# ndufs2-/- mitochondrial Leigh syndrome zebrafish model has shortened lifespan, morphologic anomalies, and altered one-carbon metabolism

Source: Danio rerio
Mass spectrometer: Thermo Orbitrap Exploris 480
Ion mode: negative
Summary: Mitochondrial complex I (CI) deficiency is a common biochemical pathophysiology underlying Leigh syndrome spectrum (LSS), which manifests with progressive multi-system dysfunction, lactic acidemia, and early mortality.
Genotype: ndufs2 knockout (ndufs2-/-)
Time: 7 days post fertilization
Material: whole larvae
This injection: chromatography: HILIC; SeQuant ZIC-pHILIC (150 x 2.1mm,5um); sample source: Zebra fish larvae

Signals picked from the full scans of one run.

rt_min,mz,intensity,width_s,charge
0.73,110.940,4.9e5,14,-
0.73,119.947,4.0e5,11,-
0.73,205.959,4.0e5,13,-
0.73,108.902,3.7e5,13,-
0.73,121.030,3.5e5,16,-
0.73,248.582,3.3e5,17,-
0.73,192.998,3.1e5,9,-
0.73,187.966,3.1e5,11,-
0.73,210.014,3.0e5,11,-
0.73,156.991,3.0e5,16,-
0.73,208.935,2.9e5,14,-
0.73,146.966,2.8e5,13,-
0.73,294.984,2.7e5,11,-
0.73,130.958,2.7e5,13,-
0.73,116.973,2.7e5,13,-
0.73,106.987,2.5e5,11,-
0.73,129.008,2.5e5,14,-
0.73,430.010,2.5e5,10,-
0.73,165.966,2.5e5,13,-
0.73,207.951,2.3e5,11,-
0.73,198.955,2.1e5,13,-
0.73,201.943,2.0e5,11,-
0.73,316.966,1.7e5,11,-
0.73,212.988,1.7e5,12,-
0.73,255.089,1.4e5,13,-
0.75,149.993,7.6e5,11,-
0.75,246.058,6.6e5,14,-
0.75,124.002,4.3e5,11,-
0.75,300.992,3.3e5,9,-
0.75,176.984,2.4e5,13,-
0.75,148.062,2.2e5,17,-
0.75,99.957,1.9e5,9,-
0.75,254.962,1.8e5,10,-
0.75,95.025,1.6e5,14,-
0.75,130.015,1.4e5,13,-
0.77,865.505,1.3e6,13,-
0.77,89.025,1.3e6,14,-
0.77,666.061,9.9e5,9,-
0.77,88.004,3.4e5,17,-
0.77,494.872,2.1e5,13,-
0.77,496.869,2.1e5,10,-
0.77,116.036,2.0e5,14,-
0.77,160.912,1.7e5,16,-
0.77,508.888,1.6e5,11,-
0.77,506.891,1.4e5,9,-
0.80,465.305,8.5e5,14,-
0.80,669.298,6.6e5,13,-
0.80,769.531,4.4e5,6,-
0.80,134.048,3.9e5,19,-
0.80,99.009,3.5e5,27,-
0.80,366.226,3.2e5,6,-
0.80,129.056,2.9e5,19,-
0.80,159.030,2.5e5,16,-
0.80,131.035,2.3e5,14,-
0.80,252.074,2.0e5,13,-
0.80,126.905,1.9e5,16,-
0.80,145.051,1.4e5,14,-
0.82,93.010,1.0e6,237,-
0.82,379.244,4.8e5,9,-
0.85,485.284,1.2e6,14,1
0.85,260.129,9.8e5,10,-
0.85,332.175,9.8e5,16,-
0.85,473.284,9.7e5,10,-
0.85,597.523,7.0e5,10,-
0.85,456.204,6.9e5,10,-
0.85,365.228,6.6e5,14,-
0.85,353.216,5.0e5,24,-
0.85,136.965,4.8e5,4,-
0.85,391.297,4.6e5,7,-
0.85,325.191,4.0e5,9,-
0.85,261.127,4.0e5,6,-
0.85,162.983,3.4e5,19,-
0.85,313.079,3.3e5,11,-
0.87,627.522,2.2e6,16,1
0.87,678.298,2.0e6,9,1
0.87,418.301,1.9e6,11,-
0.87,421.310,1.9e6,11,1
0.87,671.269,1.8e6,11,1
0.87,445.354,1.6e6,10,1
0.87,695.314,1.5e6,10,1
0.87,83.058,1.1e6,6,-
0.87,353.201,1.0e6,18,-
0.87,745.505,9.6e5,14,-
0.87,778.517,9.3e5,19,-
0.87,383.354,9.0e5,9,-
0.87,355.322,8.9e5,7,-
0.87,483.757,8.7e5,9,-
0.87,367.359,8.5e5,10,-
0.87,579.512,6.8e5,9,1
0.87,554.517,6.6e5,13,-
0.87,390.269,6.5e5,20,-
0.87,223.029,6.5e5,11,-
0.87,165.041,6.2e5,4,-
0.87,397.227,5.9e5,16,-
0.87,283.269,5.8e5,26,-
0.87,481.300,5.7e5,13,-
0.87,473.219,5.7e5,7,-
0.87,677.515,5.7e5,10,-
0.87,723.597,5.7e5,6,-
0.87,80.975,5.0e5,10,-
